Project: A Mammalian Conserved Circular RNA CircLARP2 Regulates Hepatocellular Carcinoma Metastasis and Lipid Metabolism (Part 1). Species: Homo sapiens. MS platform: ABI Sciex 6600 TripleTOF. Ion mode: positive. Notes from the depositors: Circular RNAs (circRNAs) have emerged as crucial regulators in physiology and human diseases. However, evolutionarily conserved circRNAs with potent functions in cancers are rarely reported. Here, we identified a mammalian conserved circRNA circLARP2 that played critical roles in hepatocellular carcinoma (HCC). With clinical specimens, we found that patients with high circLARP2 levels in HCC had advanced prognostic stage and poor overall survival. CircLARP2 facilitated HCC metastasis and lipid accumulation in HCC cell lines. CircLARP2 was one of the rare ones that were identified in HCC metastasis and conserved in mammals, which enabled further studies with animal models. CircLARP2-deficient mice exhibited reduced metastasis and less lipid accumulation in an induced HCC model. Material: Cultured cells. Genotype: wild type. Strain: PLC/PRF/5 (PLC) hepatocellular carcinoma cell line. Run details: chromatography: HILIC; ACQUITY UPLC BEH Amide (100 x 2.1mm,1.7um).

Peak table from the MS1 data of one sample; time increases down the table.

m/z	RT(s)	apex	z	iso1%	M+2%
694.681	906	4.3e6	-	-	-
724.736	906	2.7e6	1	20	-
738.751	906	2.6e6	1	40	-
368.388	906	2.5e6	1	28	-
771.542	906	1.4e6	-	-	-
1512.347	906	1.2e6	1	97	-
1300.280	907	1.6e7	1	90	44
602.622	907	8.7e6	1	47	12
1345.337	907	2.5e6	1	106	54
252.268	907	2.0e6	1	28	-
282.279	908	9.2e6	1	24	-
734.596	908	2.2e6	1	60	-
740.613	908	1.9e6	1	62	-
802.583	908	1.2e6	1	64	-
737.748	909	5.5e6	-	-	-
723.732	909	5.1e6	-	-	-
856.714	909	2.9e6	1	45	-
882.729	909	2.3e6	1	44	-
718.614	909	1.5e6	1	59	-
310.310	910	1.4e6	-	-	-
698.641	914	1.9e6	-	-	-
886.724	917	1.5e6	1	62	-
536.437	918	3.9e6	1	44	10
308.294	918	1.2e6	1	19	-
288.921	919	1.5e6	-	-	-
840.686	922	2.5e6	1	67	21
795.629	922	1.4e6	1	66	18
817.610	922	1.3e6	1	69	21
686.641	924	9.8e6	1	49	13
674.641	926	8.9e6	1	45	12
634.649	926	5.4e6	1	49	12
1345.916	926	3.4e6	1	83	32
858.729	926	3.0e6	1	52	17
1362.943	926	2.2e6	1	77	37
832.714	926	1.9e6	1	52	17
1367.898	926	1.8e6	1	75	33
622.649	927	3.3e6	1	45	11
602.623	929	2.3e6	1	47	16
1388.959	930	2.8e6	1	82	50
1371.932	931	4.1e6	1	87	41
1393.913	931	2.4e6	1	88	41
686.641	933	1.1e7	1	47	13
664.659	933	8.0e6	1	48	12
926.756	934	2.4e6	1	58	21
628.638	934	2.1e6	1	43	12
1414.973	936	2.9e6	1	93	53
1054.295	936	2.3e6	1	104	98
652.659	938	7.8e6	1	49	11
1397.948	938	4.4e6	1	88	47
874.724	938	3.4e6	1	57	18
1419.927	938	2.1e6	1	93	49
674.641	938	1.7e6	1	43	-
963.785	938	1.5e6	1	62	22
900.740	939	1.3e7	1	58	18
941.803	939	9.8e6	1	61	22
701.604	939	4.7e6	1	48	-
892.716	939	2.4e6	1	66	22
989.801	940	2.0e6	1	64	23
423.382	940	1.9e6	1	29	-
522.560	940	1.6e6	1	38	-
967.819	941	1.4e7	1	67	23
727.620	941	8.8e6	1	49	14
722.665	941	2.7e6	1	50	26
687.626	941	2.3e6	1	52	13
743.594	941	2.1e6	-	-	-
750.696	941	1.4e6	1	51	-
675.589	942	1.4e6	1	51	-
922.722	942	1.4e6	-	-	-
1359.932	944	1.7e6	1	80	43
1447.959	944	1.3e6	1	76	-
894.810	945	1.4e6	1	58	-
1385.948	948	2.4e6	1	80	46
561.487	948	1.9e6	-	-	-
740.674	948	1.4e6	1	51	-
1403.978	948	1.3e6	-	-	-
885.672	950	3.9e6	1	81	-
738.659	950	3.0e6	1	47	-
666.675	950	1.5e6	1	49	-
1473.977	950	1.3e6	1	89	-
901.645	950	1.2e6	1	73	-
887.686	951	1.3e7	1	60	20
903.661	951	1.0e7	1	65	25
865.704	951	7.1e6	1	56	19
681.632	951	5.5e6	1	48	13
908.747	951	4.2e6	1	89	-
766.690	951	3.4e6	1	50	-
863.689	951	3.1e6	1	83	-
618.653	951	2.6e6	1	56	-
658.646	951	2.0e6	1	55	-
880.716	951	1.8e6	1	65	-
268.299	951	1.5e6	1	24	-
858.691	951	1.2e6	1	65	-
910.760	952	3.8e6	1	52	21
764.675	952	3.3e6	1	54	-
769.630	952	1.3e6	1	49	-
1429.993	952	1.2e6	-	-	-
1411.966	953	1.7e6	1	83	42
1347.931	954	6.3e6	1	77	37
700.656	954	5.8e6	1	46	11
792.706	954	4.3e6	1	56	-
521.456	954	4.2e6	1	37	-
597.487	954	2.6e6	1	38	-
1440.989	954	2.4e6	1	93	-
310.310	954	2.3e6	1	21	-
1369.913	954	2.2e6	1	78	-
292.299	954	1.9e6	-	-	-
678.674	955	1.5e7	1	49	12
1364.958	955	3.7e6	1	95	41
642.653	955	3.3e6	1	48	11
1417.908	955	2.3e6	1	101	-
1445.937	955	1.4e6	1	78	-
264.268	957	1.8e6	1	22	-
1439.897	957	1.2e6	1	93	54
1395.928	958	1.3e7	1	87	43
955.818	959	6.0e6	1	64	27
533.526	961	1.4e7	1	33	7
549.487	961	4.8e6	-	-	-
981.834	961	4.1e6	1	68	21
1450.979	961	3.9e6	-	-	-
818.722	961	3.8e6	1	58	-
1467.004	961	3.5e6	1	90	-
1443.923	961	2.8e6	1	73	-
920.825	961	2.5e6	1	57	-
367.335	961	2.5e6	1	29	-
894.808	961	2.1e6	1	71	-
858.729	961	2.1e6	1	56	-
943.818	961	1.7e6	1	63	31
1421.942	962	1.9e7	1	85	49
1437.903	962	1.6e6	1	80	-
1446.022	963	1.0e7	1	45	12
623.502	963	2.1e6	1	44	-
864.695	963	1.8e6	1	68	-
790.690	964	2.5e6	1	69	-
1494.025	964	1.5e6	-	-	-
1128.314	965	2.7e6	1	95	98
650.680	965	1.3e6	1	48	-
816.704	966	3.6e6	1	53	-
788.614	966	2.4e6	1	48	-
886.759	966	2.0e6	1	48	17
860.744	966	1.4e6	1	59	-
1447.957	967	1.1e7	1	95	53
1471.034	967	6.3e6	1	82	40
1469.936	967	2.1e6	1	82	-
840.705	967	1.2e6	1	72	-
868.736	968	2.1e6	1	58	-
599.502	969	1.5e7	1	41	-
894.754	969	5.3e6	1	58	-
866.723	969	3.8e6	1	59	-
1361.948	969	3.2e6	1	78	38
1387.963	970	1.1e7	1	85	38
1452.998	970	7.9e6	-	-	-
1469.020	970	6.5e6	1	86	-
920.769	970	3.5e6	1	65	-
680.690	970	2.9e6	1	60	-
892.738	970	2.9e6	1	68	-
780.706	970	1.9e6	1	54	18
752.675	970	1.5e6	1	59	-
1493.021	970	1.4e6	-	-	-
1379.978	970	1.4e6	1	52	-
1405.992	971	6.6e6	1	47	19
1409.943	971	4.4e6	1	90	38
1473.974	971	2.9e6	1	107	107
778.690	971	1.6e6	1	56	-
806.722	972	2.8e6	1	51	15
561.487	974	9.1e6	1	40	-
1413.978	975	1.3e7	1	80	44
589.518	975	5.7e6	-	-	-
1435.959	975	4.4e6	1	84	42
995.850	976	9.3e6	1	73	27
1432.008	976	7.6e6	1	60	-
587.502	976	4.9e6	1	40	-
991.817	976	3.0e6	1	74	25
1460.039	976	1.7e6	-	-	-
902.756	976	1.3e6	-	-	-
755.652	978	1.4e6	-	-	-
715.658	979	2.0e6	1	64	-
832.738	979	1.6e6	-	-	-
1461.978	979	1.3e6	1	92	55
1440.001	980	4.7e6	1	89	46
815.698	980	3.7e6	-	-	-
1021.866	980	3.4e6	1	77	-
750.696	980	2.6e6	1	51	-
778.727	980	2.2e6	1	60	-
928.771	980	2.2e6	1	70	-
1445.936	980	2.1e6	1	96	-
451.414	980	1.8e6	1	38	-
1047.881	980	1.6e6	1	62	-
1392.989	981	2.0e7	1	89	40
1397.944	981	8.2e6	1	92	-
1349.947	981	4.5e6	1	99	42
1458.025	981	4.1e6	1	60	-
625.518	981	3.3e6	-	-	-
597.487	981	2.0e6	1	47	-
918.753	981	1.9e6	1	73	-
724.680	981	1.7e6	1	60	-
1371.928	981	1.5e6	1	82	-
733.555	981	1.5e6	-	-	-
752.710	981	1.3e6	-	-	-
1449.041	982	9.4e6	-	-	-
842.722	982	3.9e6	1	75	-
1366.975	982	3.0e6	1	95	53
425.398	982	1.6e6	-	-	-
1496.041	982	1.5e6	-	-	-
923.766	983	3.0e6	-	-	-
950.796	983	2.7e6	1	58	-
643.471	983	2.6e6	-	-	-
689.643	983	2.5e6	1	43	-
481.330	983	2.2e6	-	-	-
399.252	983	8.7e6	1	27	-
845.679	983	7.3e6	1	75	19
455.315	983	6.4e6	1	35	-
767.596	983	6.1e6	1	56	30
263.127	983	5.8e6	-	-	-
331.190	983	5.2e6	-	-	-
373.237	983	4.3e6	-	-	-
231.101	983	3.4e6	-	-	-
795.628	983	3.1e6	1	74	-
521.362	983	2.6e6	-	-	-
657.487	983	2.5e6	1	54	-
631.470	983	2.4e6	-	-	-
327.304	983	2.4e6	-	-	-
319.190	983	2.2e6	-	-	-
550.591	983	2.1e6	-	-	-
381.242	983	2.0e6	-	-	-
711.533	983	2.0e6	-	-	-
679.616	983	1.8e6	-	-	-
381.350	983	1.8e6	-	-	-
449.414	983	1.8e6	-	-	-
245.226	983	1.7e6	-	-	-
407.366	983	1.7e6	-	-	-
273.257	983	1.6e6	-	-	-
221.117	983	1.6e6	-	-	-
341.320	983	1.6e6	-	-	-
259.241	983	1.6e6	-	-	-
964.810	983	1.5e6	1	74	-
353.319	983	1.4e6	-	-	-
339.304	983	1.4e6	-	-	-
464.432	983	1.4e6	-	-	-
793.612	983	1.4e6	-	-	-
794.614	983	1.4e6	-	-	-
285.257	983	1.4e6	-	-	-
606.653	983	1.4e6	-	-	-
277.143	983	1.3e6	-	-	-
313.288	983	1.3e6	-	-	-
215.179	983	1.3e6	-	-	-
907.726	984	2.1e7	-	-	-
781.611	984	1.7e7	1	58	21
671.502	984	1.7e7	1	45	14
603.440	984	1.6e7	1	34	11
713.549	984	1.6e7	1	56	17
535.377	984	1.5e7	1	34	8
467.315	984	1.1e7	1	36	-
645.486	984	1.1e7	1	46	15
739.564	984	9.7e6	1	60	28
237.112	984	8.6e6	1	13	-
727.564	984	8.4e6	1	59	16
509.362	984	8.3e6	1	36	-
577.424	984	7.9e6	1	52	-
659.502	984	7.8e6	1	48	15
591.440	984	7.4e6	1	44	-
441.299	984	7.2e6	1	30	-
523.377	984	6.5e6	1	41	-
901.645	984	6.4e6	1	64	17
936.779	984	6.2e6	1	45	-
545.507	984	5.5e6	1	38	-
613.570	984	5.5e6	1	46	-
994.783	984	5.2e6	1	57	-
667.616	984	4.9e6	1	60	22
251.127	984	4.9e6	-	-	-
807.626	984	4.9e6	1	59	-
831.663	984	4.7e6	1	60	-
968.768	984	4.5e6	1	78	-
387.252	984	4.1e6	1	23	-
753.579	984	4.1e6	1	57	-
758.736	984	3.7e6	-	-	-
685.517	984	3.7e6	1	36	-
395.366	984	3.6e6	1	31	-
507.346	984	3.5e6	1	30	-
699.533	984	3.4e6	1	47	-
409.382	984	3.2e6	-	-	-
996.796	984	3.1e6	1	47	-
759.740	984	3.0e6	-	-	-
477.445	984	2.9e6	1	48	-
589.424	984	2.7e6	1	62	-
725.549	984	2.7e6	-	-	-
617.455	984	2.6e6	-	-	-
219.101	984	2.6e6	-	-	-
495.346	984	2.5e6	-	-	-
531.491	984	2.5e6	-	-	-
275.127	984	2.4e6	-	-	-
439.283	984	2.3e6	-	-	-
463.429	984	2.3e6	-	-	-
223.096	984	2.3e6	-	-	-
235.096	984	2.3e6	-	-	-
533.507	984	2.1e6	-	-	-
453.299	984	2.0e6	-	-	-
427.283	984	2.0e6	-	-	-
1022.814	984	2.0e6	1	58	-
211.096	984	1.9e6	-	-	-
217.194	984	1.8e6	-	-	-
299.163	984	1.7e6	-	-	-
203.179	984	1.7e6	-	-	-
626.521	984	1.7e6	-	-	-
543.491	984	1.6e6	-	-	-
849.673	984	1.6e6	-	-	-
410.385	984	1.6e6	-	-	-
271.241	984	1.5e6	-	-	-
413.268	984	1.5e6	-	-	-
205.085	984	1.5e6	-	-	-
231.210	984	1.4e6	-	-	-
524.474	984	1.4e6	-	-	-
243.210	984	1.4e6	-	-	-
299.273	984	1.3e6	-	-	-
209.080	984	1.3e6	-	-	-
284.294	984	1.3e6	-	-	-
740.675	985	7.6e6	1	44	13
922.766	985	4.0e6	-	-	-
467.409	985	3.2e6	1	41	-
776.747	985	2.3e6	1	68	-
563.408	985	2.0e6	-	-	-
1495.035	985	1.9e6	-	-	-
491.461	985	1.2e6	-	-	-
784.753	986	2.4e6	1	56	-
1202.331	986	2.2e6	1	102	73
802.762	986	1.4e6	1	77	-
1503.096	986	1.3e6	-	-	-
521.455	987	2.0e7	1	37	-
1474.053	987	1.9e7	1	53	14
493.424	987	8.1e6	1	41	-
495.440	987	6.6e6	1	30	-
771.645	987	2.1e6	-	-	-
906.752	987	1.5e6	-	-	-
664.695	988	1.5e6	1	57	-
1499.066	989	8.3e6	1	81	50
519.440	989	5.8e6	1	38	-
1465.938	989	1.8e6	1	90	-
718.815	989	1.7e6	1	50	-
1471.954	989	1.5e6	1	74	-
1475.985	990	1.2e7	1	91	54
599.502	990	9.0e6	1	44	-
983.849	990	4.4e6	1	71	26
797.662	990	4.2e6	1	54	-
802.705	990	4.0e6	1	59	51
1009.865	990	3.2e6	1	92	25
1035.881	990	2.4e6	1	73	29
830.722	990	1.8e6	1	54	-
971.848	991	4.4e6	1	59	19
688.696	991	1.8e6	-	-	-
849.764	993	2.0e6	-	-	-
1363.963	993	1.9e6	1	67	42
1097.896	993	1.6e6	1	71	-
1433.019	994	2.1e7	1	85	46
1389.978	994	9.4e6	1	81	39
1437.974	994	8.9e6	1	88	46
627.533	994	6.1e6	1	45	-
1408.007	994	5.3e6	1	43	16
1497.050	994	3.5e6	1	83	-
1411.958	994	2.7e6	1	79	-
722.643	994	2.6e6	1	50	-
862.706	994	2.5e6	-	-	-
996.799	994	2.1e6	1	84	-
694.612	994	2.0e6	1	61	-
1024.831	994	1.9e6	1	81	-
970.785	995	5.7e6	1	70	-
998.814	995	4.8e6	1	78	-
563.503	996	5.3e6	1	40	-
972.796	996	4.4e6	-	-	-
1481.030	996	3.7e6	-	-	-
944.769	996	3.5e6	1	72	-
823.677	996	3.0e6	1	71	-
1442.009	997	1.7e7	1	85	42
1463.988	997	5.8e6	1	83	42
587.502	997	2.8e6	1	47	-
849.693	997	2.6e6	1	66	-
1042.838	997	2.4e6	1	66	-
264.268	997	2.2e6	-	-	-
1488.070	997	2.2e6	-	-	-
545.455	997	1.6e6	1	36	-
1460.040	998	9.4e6	1	85	-
520.508	998	9.4e6	1	38	-
764.748	998	1.6e6	1	54	-
615.534	998	1.9e6	1	53	-
868.737	999	1.2e7	1	65	-
369.351	999	8.5e6	1	30	-
786.674	999	7.4e6	1	58	20
899.709	999	4.3e6	1	64	-
925.725	999	3.2e6	1	52	-
778.763	999	3.1e6	1	56	-
518.492	999	2.3e6	1	36	-
763.598	999	1.9e6	1	50	-
759.646	999	1.4e6	-	-	-
873.699	999	1.4e6	1	59	-
373.273	999	1.3e6	-	-	-
1468.027	999	1.3e6	-	-	-
804.778	1000	6.8e6	1	63	-
754.690	1000	3.4e6	1	48	-
811.677	1000	2.4e6	1	46	108
877.726	1000	2.2e6	1	53	-
785.659	1000	2.0e6	-	-	-
546.523	1000	1.8e6	1	36	-
